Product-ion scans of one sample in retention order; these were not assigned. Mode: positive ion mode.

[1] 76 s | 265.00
59.050 <7>, 107.071 <3>, 223.977 <49>, 241.988 <100>, 256.004 <35>

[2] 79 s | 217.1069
83.050 <4>, 85.066 <2>, 89.061 <11>, 101.060 <6>, 111.045 <32>, 129.055 <11>
155.071 <54>, 173.081 <79>, 174.085 <4>, 199.097 <11>, 217.107 <100>

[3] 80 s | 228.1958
55.055 <10>, 67.055 <12>, 69.071 <17>, 71.050 <10>, 81.071 <31>, 83.086 <52>
95.086 <75>, 97.066 <13>, 97.102 <36>, 109.102 <59>, 111.081 <14>, 111.117 <9>
119.086 <16>, 123.117 <10>, 133.102 <19>, 137.097 <12>, 147.117 <12>, 151.148 <14>
175.149 <100>, 193.159 <64>, 211.170 <24>, 228.197 <36>

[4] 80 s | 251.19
57.035 <6>, 59.050 <93>, 98.985 <3>, 117.092 <31>, 175.133 <4>, 223.977 <59>
241.988 <100>

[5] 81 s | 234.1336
59.050 <6>, 89.061 <5>, 101.061 <11>, 111.045 <6>, 129.056 <4>, 144.994 <8>
155.071 <10>, 173.081 <19>, 199.097 <6>, 210.899 <7>, 217.108 <100>, 218.110 <6>
234.132 <16>

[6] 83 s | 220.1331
69.035 <14>, 69.071 <100>, 70.074 <3>, 202.123 <86>, 203.127 <6>, 205.159 <5>
220.134 <34>

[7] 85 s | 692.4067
69.034 <9>, 73.029 <4>, 87.045 <29>, 89.061 <81>, 99.045 <18>, 111.045 <15>
125.060 <5>, 131.071 <8>, 133.086 <66>, 155.071 <19>, 173.081 <6>, 175.097 <4>
177.113 <21>, 199.097 <5>, 239.150 <4>, 243.123 <4>, 287.150 <5>, 305.160 <4>
349.187 <5>, 675.381 <43>, 676.384 <6>, 692.408 <100>

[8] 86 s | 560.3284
69.035 <8>, 83.050 <4>, 87.045 <25>, 89.061 <63>, 99.045 <17>, 111.045 <17>
131.071 <7>, 133.086 <52>, 151.097 <5>, 155.071 <18>, 173.081 <6>, 175.097 <5>
177.113 <14>, 195.123 <6>, 199.097 <5>, 239.150 <5>, 243.124 <5>, 305.161 <6>
349.187 <5>, 543.303 <100>, 544.307 <12>, 560.330 <86>

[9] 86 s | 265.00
223.978 <48>, 241.988 <100>, 256.004 <33>

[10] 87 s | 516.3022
69.035 <6>, 87.045 <17>, 89.061 <43>, 99.045 <14>, 111.045 <13>, 125.060 <4>
131.071 <5>, 133.086 <34>, 151.097 <4>, 155.071 <12>, 173.081 <4>, 175.097 <3>
177.113 <9>, 195.123 <5>, 199.097 <4>, 243.124 <3>, 261.134 <4>, 287.149 <3>
305.160 <6>, 499.276 <100>, 500.280 <12>, 516.303 <57>

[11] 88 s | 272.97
95.086 <2>, 193.986 <2>, 195.139 <20>, 203.032 <2>, 217.130 <2>, 217.161 <2>
254.212 <18>, 255.160 <40>, 256.165 <5>, 256.985 <2>, 272.970 <100>

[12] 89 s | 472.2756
69.034 <4>, 87.044 <12>, 89.059 <24>, 99.044 <9>, 111.045 <11>, 131.071 <4>
133.086 <21>, 151.097 <4>, 155.071 <8>, 175.097 <3>, 177.113 <4>, 195.123 <4>
199.097 <3>, 261.134 <4>, 305.160 <5>, 455.250 <100>, 456.254 <11>, 472.277 <27>

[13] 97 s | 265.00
223.978 <42>, 241.988 <100>, 256.004 <32>

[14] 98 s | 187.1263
83.087 <13>, 88.022 <89>, 104.993 <54>, 105.049 <3>, 142.069 <4>, 187.127 <100>

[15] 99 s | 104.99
58.066 <100>, 60.082 <84>

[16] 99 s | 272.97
76.928 <1>, 93.906 <1>, 120.939 <1>, 141.847 <1>, 154.967 <1>, 154.979 <1>
193.197 <1>, 195.139 <2>, 203.033 <12>, 228.008 <1>, 245.958 <2>, 255.160 <5>
272.971 <100>

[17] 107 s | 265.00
149.083 <7>, 223.977 <46>, 241.988 <100>, 256.004 <33>

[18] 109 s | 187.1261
83.086 <10>, 88.022 <89>, 104.993 <38>, 142.069 <4>, 187.127 <100>

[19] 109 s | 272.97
61.895 <1>, 63.088 <1>, 195.138 <6>, 203.033 <6>, 212.897 <1>, 245.960 <1>
255.159 <11>, 256.163 <2>, 272.970 <100>

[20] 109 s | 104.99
58.066 <100>, 60.082 <82>, 81.101 <79>, 88.023 <81>

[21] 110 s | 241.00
89.061 <12>, 103.076 <4>, 134.089 <4>, 195.123 <24>, 209.060 <14>, 212.898 <3>
213.993 <100>, 214.014 <4>, 223.977 <54>, 232.004 <69>

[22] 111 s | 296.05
59.050 <6>, 75.090 <3>, 88.077 <21>, 184.020 <100>, 223.976 <4>, 225.045 <4>
240.082 <53>, 250.989 <30>, 255.157 <4>, 269.035 <16>

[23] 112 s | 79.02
61.012 <22>, 62.020 <5>, 62.991 <2>, 63.999 <65>, 79.022 <100>

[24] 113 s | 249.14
81.046 <10>, 122.072 <30>, 140.082 <2>, 161.096 <1>, 249.140 <100>

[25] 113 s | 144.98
62.930 <10>, 86.097 <4>, 103.956 <10>, 113.030 <17>, 121.967 <100>, 126.038 <17>
144.983 <6>

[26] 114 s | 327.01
98.985 <100>, 174.993 <53>, 251.001 <20>, 327.011 <4>

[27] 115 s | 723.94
250.986 <4>, 446.949 <6>, 464.958 <57>, 465.952 <5>, 473.959 <100>, 696.930 <22>

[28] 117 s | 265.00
149.083 <4>, 223.977 <60>, 241.988 <100>, 256.004 <33>

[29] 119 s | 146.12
62.930 <5>, 64.928 <8>, 86.097 <62>, 105.954 <6>, 121.967 <32>, 122.971 <4>
123.965 <100>, 146.118 <3>

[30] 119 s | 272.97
81.071 <2>, 90.055 <2>, 181.088 <2>, 254.212 <29>, 255.159 <4>, 255.216 <7>
272.970 <100>

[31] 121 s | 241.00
196.967 <4>, 209.060 <5>, 213.993 <100>, 223.977 <55>, 232.004 <70>

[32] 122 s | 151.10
58.066 <7>, 59.074 <11>, 89.061 <100>, 151.098 <3>

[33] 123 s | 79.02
61.012 <20>, 62.020 <5>, 62.991 <2>, 63.999 <66>, 79.022 <100>

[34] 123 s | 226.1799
67.055 <2>, 81.071 <8>, 83.086 <8>, 93.071 <3>, 95.086 <10>, 97.102 <6>
107.086 <6>, 109.102 <2>, 111.081 <3>, 114.092 <1>, 114.962 <3>, 121.102 <4>
124.112 <3>, 163.149 <21>, 173.133 <7>, 180.175 <36>, 181.159 <9>, 181.178 <3>
191.144 <1>, 198.186 <9>, 208.169 <5>, 226.181 <100>

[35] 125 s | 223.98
73.030 <7>, 89.061 <7>, 125.069 <6>, 137.864 <6>, 139.915 <7>, 149.024 <100>
177.055 <47>, 196.968 <7>, 223.978 <7>

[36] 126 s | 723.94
464.959 <61>, 465.952 <7>, 473.959 <100>, 687.926 <5>, 696.927 <23>

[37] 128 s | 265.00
149.083 <6>, 223.977 <58>, 241.988 <100>, 256.004 <35>

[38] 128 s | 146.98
64.928 <11>, 86.097 <95>, 87.101 <10>, 105.954 <6>, 123.965 <100>, 146.981 <4>

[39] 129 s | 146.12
62.930 <4>, 64.928 <8>, 86.097 <100>, 87.101 <4>, 105.954 <6>, 121.967 <28>
122.970 <4>, 123.965 <83>, 146.118 <6>

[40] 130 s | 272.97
213.969 <27>, 231.980 <14>, 272.970 <100>

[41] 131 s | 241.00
209.061 <1>, 213.993 <22>, 223.977 <11>, 232.004 <14>, 241.004 <100>

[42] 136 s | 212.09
53.008 <4>, 88.077 <7>, 90.092 <16>, 104.050 <10>, 123.011 <7>, 183.976 <100>
195.123 <9>

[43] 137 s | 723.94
89.061 <5>, 446.949 <6>, 464.959 <59>, 465.955 <10>, 473.960 <100>, 696.930 <26>

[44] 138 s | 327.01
98.985 <100>, 174.993 <54>, 251.001 <23>, 327.010 <3>

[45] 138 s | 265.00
223.978 <60>, 241.988 <100>, 256.004 <36>

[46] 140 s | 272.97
122.072 <4>, 147.883 <3>, 213.969 <14>, 224.281 <3>, 231.979 <5>, 256.161 <4>
272.971 <100>

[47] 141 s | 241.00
209.060 <7>, 213.993 <100>, 223.978 <56>, 232.004 <71>

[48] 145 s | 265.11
122.072 <3>, 149.083 <16>, 223.977 <44>, 241.988 <100>, 256.004 <33>, 265.112 <38>

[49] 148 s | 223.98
59.050 <7>, 149.024 <100>, 150.027 <26>, 177.055 <61>, 192.243 <7>

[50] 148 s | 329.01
98.985 <100>, 174.993 <35>, 176.990 <18>, 251.001 <8>, 252.998 <13>, 329.006 <4>

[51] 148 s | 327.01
98.985 <100>, 174.993 <70>, 251.001 <28>, 282.138 <4>, 327.012 <5>

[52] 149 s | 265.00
223.977 <55>, 241.988 <100>, 256.004 <33>

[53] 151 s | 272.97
65.893 <1>, 101.105 <1>, 113.007 <1>, 122.072 <1>, 203.033 <2>, 272.971 <100>

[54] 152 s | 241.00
209.060 <6>, 213.993 <100>, 223.978 <51>, 232.004 <66>

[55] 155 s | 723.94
464.959 <52>, 465.956 <5>, 473.960 <100>, 474.026 <4>, 687.926 <5>, 696.930 <21>

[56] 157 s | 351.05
81.046 <12>, 122.072 <61>, 351.046 <100>

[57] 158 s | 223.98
67.937 <6>, 106.957 <7>, 149.024 <100>, 150.027 <11>, 177.055 <61>, 217.821 <7>
223.977 <10>

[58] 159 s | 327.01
98.985 <100>, 174.993 <55>, 251.001 <23>, 327.009 <3>

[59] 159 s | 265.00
223.978 <49>, 241.988 <100>, 256.004 <33>

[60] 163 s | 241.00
103.076 <3>, 105.034 <3>, 195.124 <4>, 209.060 <14>, 213.993 <100>, 223.978 <53>
232.004 <63>

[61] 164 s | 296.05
59.050 <9>, 60.073 <4>, 87.045 <5>, 88.077 <19>, 109.057 <4>, 110.104 <4>
147.831 <4>, 181.823 <4>, 184.020 <100>, 223.976 <4>, 240.083 <48>, 250.989 <67>
269.036 <42>

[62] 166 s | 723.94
464.958 <50>, 465.954 <5>, 473.959 <100>, 687.921 <3>, 696.929 <24>

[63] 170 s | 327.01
98.985 <100>, 174.993 <57>, 251.001 <19>

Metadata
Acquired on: Q Exactive
Study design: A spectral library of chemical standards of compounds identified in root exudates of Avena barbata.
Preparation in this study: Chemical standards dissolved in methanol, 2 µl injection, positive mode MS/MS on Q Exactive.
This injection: method: positive mode MS/MS, Q Exactive, 2 µl injection; extract: methanol; run type: standard; material: chemical standards of root exudate compounds
Title: Library of exudate compounds
Keywords: Exudates, compounds, LCMS
